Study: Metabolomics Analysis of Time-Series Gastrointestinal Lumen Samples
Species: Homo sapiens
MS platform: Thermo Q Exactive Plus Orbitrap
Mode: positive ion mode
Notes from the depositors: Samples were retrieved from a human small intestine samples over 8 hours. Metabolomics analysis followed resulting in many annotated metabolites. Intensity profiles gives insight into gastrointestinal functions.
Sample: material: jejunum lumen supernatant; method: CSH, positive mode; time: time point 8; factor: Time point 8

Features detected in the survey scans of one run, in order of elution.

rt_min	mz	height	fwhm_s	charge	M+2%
9.15	214.068	2.1e5	3	-	-
9.16	214.150	7.0e5	2	1	-
9.16	142.004	4.0e5	23	-	-
9.18	825.644	4.5e5	5	1	-
9.18	710.669	2.6e5	5	1	-
9.19	716.628	4.4e5	5	-	-
9.19	731.598	1.8e5	3	1	-
9.21	715.624	8.4e5	5	-	-
9.23	214.065	1.9e5	12	-	-
9.24	214.106	5.3e5	38	-	-
9.25	139.124	7.3e5	24	-	-
9.25	214.113	1.7e5	10	-	-
9.26	923.770	5.3e5	6	1	20
9.26	173.079	2.3e5	34	-	-
9.27	131.163	8.2e5	2	-	-
9.27	422.884	1.7e5	7	-	-
9.28	598.850	2.8e5	87	-	-
9.29	214.146	7.6e5	6	-	-
9.29	214.071	3.1e5	12	-	-
9.30	131.163	1.0e6	9	-	-
9.30	803.547	5.2e5	31	1	-
9.30	214.030	3.6e5	3	-	-
9.30	895.739	1.8e5	7	-	-
9.31	142.004	3.9e5	35	-	-
9.33	297.291	2.4e5	114	-	-
9.33	534.875	1.6e5	15	-	-
9.35	921.756	6.6e5	9	1	-
9.35	214.150	7.3e5	7	-	-
9.35	198.178	3.0e5	28	-	-
9.37	214.033	8.0e5	32	1	-
9.37	916.801	2.0e5	6	1	-
9.38	252.047	2.0e5	16	-	-
9.39	196.181	1.7e5	14	-	-
9.40	214.030	3.8e5	6	-	-
9.41	214.068	2.4e5	10	-	-
9.41	214.110	3.3e5	18	-	-
9.45	399.396	1.7e5	2	-	-
9.47	214.030	5.9e5	2	-	-
9.48	787.582	5.2e5	5	1	25
9.48	745.614	3.0e5	5	-	-
